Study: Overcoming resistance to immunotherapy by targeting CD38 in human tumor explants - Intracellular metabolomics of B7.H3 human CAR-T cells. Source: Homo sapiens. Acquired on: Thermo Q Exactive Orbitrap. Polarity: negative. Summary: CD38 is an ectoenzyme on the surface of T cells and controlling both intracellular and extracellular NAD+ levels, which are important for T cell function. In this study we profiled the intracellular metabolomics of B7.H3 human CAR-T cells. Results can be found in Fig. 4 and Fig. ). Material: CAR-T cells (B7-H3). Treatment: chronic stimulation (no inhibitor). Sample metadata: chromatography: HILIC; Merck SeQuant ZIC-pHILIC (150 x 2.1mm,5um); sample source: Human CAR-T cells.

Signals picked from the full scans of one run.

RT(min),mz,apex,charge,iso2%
1.93,135.020,3.1e5,-,-
1.93,112.040,3.0e5,-,-
1.93,200.057,2.9e5,-,-
1.93,135.031,2.9e5,-,-
1.93,114.019,2.9e5,-,-
1.93,133.040,2.8e5,-,-
1.93,147.031,2.6e5,-,-
1.93,110.024,2.6e5,-,-
1.93,108.056,2.6e5,-,-
1.93,184.062,2.5e5,-,-
1.93,139.015,2.4e5,-,-
1.93,228.089,2.3e5,-,-
1.93,164.083,2.3e5,-,-
1.93,144.056,2.3e5,-,-
1.93,174.067,2.2e5,-,-
1.93,241.084,2.1e5,-,-
1.93,190.062,2.0e5,-,-
1.93,134.072,2.0e5,-,-
1.93,226.073,1.9e5,-,-
1.93,217.073,1.9e5,-,-
1.93,201.067,1.9e5,-,-
1.93,117.021,1.8e5,-,-
1.95,209.094,7.5e5,-,-
1.95,149.009,5.6e5,-,-
1.95,385.115,2.8e5,-,-
1.95,401.110,2.6e5,-,-
1.95,433.030,1.7e5,-,-
1.97,166.040,6.1e5,-,-
1.97,329.125,5.4e5,1,-
1.97,223.181,4.5e5,-,-
1.97,155.107,2.4e5,-,-
1.99,227.038,6.5e5,1,-
1.99,201.113,4.1e5,-,-
1.99,172.063,3.1e5,-,-
1.99,498.289,2.6e5,-,-
2.01,171.067,8.6e5,-,-
2.01,157.052,7.1e5,-,-
2.01,159.067,6.7e5,-,-
2.01,507.056,5.6e5,1,-
2.01,186.078,4.2e5,-,-
